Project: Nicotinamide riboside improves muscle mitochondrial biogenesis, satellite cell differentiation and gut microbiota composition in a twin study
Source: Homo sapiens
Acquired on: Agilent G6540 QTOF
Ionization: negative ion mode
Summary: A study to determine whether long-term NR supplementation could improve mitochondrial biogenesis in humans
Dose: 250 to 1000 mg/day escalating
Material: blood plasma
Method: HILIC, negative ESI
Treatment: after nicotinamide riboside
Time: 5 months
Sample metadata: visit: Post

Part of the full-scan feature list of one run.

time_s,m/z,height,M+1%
675,893.004,8.1e2,-
676,552.994,1.1e3,-
676,519.003,1.1e3,-
676,747.001,1.1e3,-
676,694.996,1.0e3,-
676,655.000,1.0e3,-
676,781.001,1.0e3,-
676,837.006,9.8e2,-
676,414.999,9.7e2,-
676,805.003,9.6e2,-
676,298.996,8.1e2,-
676,969.004,7.9e2,-
677,583.002,1.2e3,-
677,520.997,1.2e3,-
677,566.997,1.2e3,-
677,649.008,1.1e3,-
677,508.999,1.1e3,-
677,644.991,1.0e3,-
677,719.003,9.9e2,-
677,785.005,8.6e2,-
677,751.001,1.1e3,-
677,729.005,1.1e3,-
677,715.001,1.1e3,-
677,560.998,9.5e2,-
677,657.004,9.2e2,-
677,809.003,9.0e2,-
677,619.002,8.8e2,-
677,1025.010,7.7e2,-
678,524.996,1.2e3,-
678,803.016,1.0e3,-
678,380.995,1.0e3,-
678,316.996,8.7e2,-
678,939.010,7.9e2,-
678,446.994,1.1e3,-
678,515.000,1.1e3,-
678,392.998,1.0e3,-
678,679.001,1.0e3,-
678,286.996,1.0e3,-
678,570.993,9.7e2,-
678,913.017,8.3e2,-
678,871.009,7.7e2,-
679,580.997,1.1e3,-
679,733.000,9.5e2,-
679,843.007,9.2e2,-
679,863.011,8.6e2,-
679,342.986,8.5e2,-
679,242.988,8.5e2,-
679,825.010,8.4e2,-
680,625.001,1.1e3,-
680,745.005,1.1e3,-
680,646.998,1.0e3,-
680,895.002,1.0e3,-
680,683.012,9.7e2,-
680,688.997,9.6e2,-
680,286.988,9.1e2,-
680,727.001,8.8e2,-
680,794.999,8.7e2,-
680,799.010,8.6e2,-
680,891.010,8.5e2,-
680,833.007,8.3e2,-
680,559.002,1.1e3,-
680,667.002,1.1e3,-
680,364.993,9.0e2,-
680,957.002,7.8e2,-
681,494.992,1.2e3,-
681,608.999,1.0e3,-
681,329.001,9.7e2,-
681,384.990,9.2e2,-
681,797.005,9.2e2,-
681,875.006,8.6e2,-
681,897.006,8.5e2,-
681,973.004,7.7e2,-
681,528.995,1.2e3,-
681,542.999,1.1e3,-
681,569.002,1.1e3,-
681,330.991,1.1e3,-
681,406.992,1.1e3,-
681,510.993,1.1e3,-
681,316.990,1.1e3,-
681,380.990,1.0e3,-
681,659.008,9.2e2,-
681,749.002,9.1e2,-
681,827.016,8.6e2,-
681,741.003,8.6e2,-
681,272.993,8.1e2,-
681,979.015,8.1e2,-
681,302.991,7.6e2,-
682,652.999,1.2e3,-
682,603.001,1.1e3,-
682,717.000,1.1e3,-
682,548.992,1.0e3,-
682,793.006,1.0e3,-
682,779.004,9.9e2,-
682,739.003,9.9e2,-
682,813.004,8.6e2,-
682,192.990,8.3e2,-
683,574.998,1.2e3,-
683,460.993,1.2e3,-
683,747.002,1.1e3,-
683,683.000,1.0e3,-
683,457.001,8.9e2,-
683,619.007,8.6e2,-
683,278.988,8.5e2,-
683,1033.997,8.5e2,-
683,899.005,7.7e2,54
683,400.995,1.2e3,-
683,639.001,1.1e3,-
683,402.992,1.0e3,-
683,805.012,9.6e2,-
683,839.007,9.2e2,-
683,814.995,8.6e2,-
683,911.005,8.5e2,-
683,320.991,8.1e2,-
683,971.018,8.1e2,-
684,340.999,1.1e3,-
684,304.995,1.1e3,-
684,644.998,1.1e3,-
684,653.004,1.0e3,-
684,767.006,9.7e2,-
684,282.998,8.6e2,-
685,402.997,1.2e3,-
685,567.003,1.2e3,-
685,538.993,1.1e3,-
685,312.992,1.1e3,-
685,404.994,1.1e3,-
685,689.004,1.1e3,-
685,691.000,9.5e2,-
685,386.993,1.2e3,-
685,919.008,8.1e2,-
686,602.992,1.2e3,-
686,372.995,1.1e3,-
686,626.996,1.1e3,-
686,612.997,1.1e3,-
686,755.003,1.1e3,-
686,825.005,1.0e3,-
686,831.010,8.8e2,-
686,658.998,1.1e3,-
686,298.995,1.1e3,-
686,414.999,1.1e3,-
686,761.005,1.0e3,-
686,709.001,9.7e2,-
686,352.992,9.3e2,-
686,320.998,8.8e2,-
686,798.998,8.7e2,-
687,789.004,1.1e3,-
687,610.992,1.0e3,-
687,849.001,9.3e2,-
687,632.993,8.3e2,-
687,889.005,7.9e2,-
688,619.003,1.1e3,-
688,290.998,1.1e3,-
688,428.989,1.0e3,-
688,288.995,8.8e2,-
688,905.008,8.5e2,-
688,192.990,7.8e2,-
688,631.001,1.2e3,-
688,370.994,1.1e3,-
688,284.996,1.1e3,-
688,775.004,1.0e3,-
688,336.992,9.7e2,-
688,853.011,9.2e2,-
688,806.991,8.4e2,-
689,502.996,1.2e3,-
689,340.993,1.1e3,-
689,598.994,1.1e3,-
689,380.996,1.0e3,-
689,688.992,9.7e2,-
689,718.998,9.6e2,-
689,705.002,9.2e2,-
689,863.000,8.2e2,-
689,398.996,1.2e3,-
689,280.985,1.1e3,-
689,722.996,9.6e2,-
689,963.006,8.4e2,-
690,510.996,1.2e3,-
690,637.002,1.1e3,-
690,400.987,1.0e3,-
690,256.985,9.3e2,-
690,885.001,8.4e2,-
691,650.999,1.1e3,-
691,707.007,1.0e3,-
691,302.987,9.8e2,-
691,799.010,8.6e2,-
691,851.012,8.6e2,-
691,987.015,8.5e2,-
691,247.001,8.1e2,-
691,534.995,1.2e3,-
691,720.997,9.8e2,-
691,272.996,8.7e2,-
692,711.000,1.1e3,-
692,985.002,9.1e2,-
692,278.990,8.1e2,-
692,113.989,7.8e2,-
692,296.996,1.2e3,-
692,796.999,1.0e3,-
692,521.001,9.8e2,-
692,671.005,9.0e2,-
692,802.999,8.4e2,-
692,610.992,8.3e2,-
693,488.994,1.2e3,-
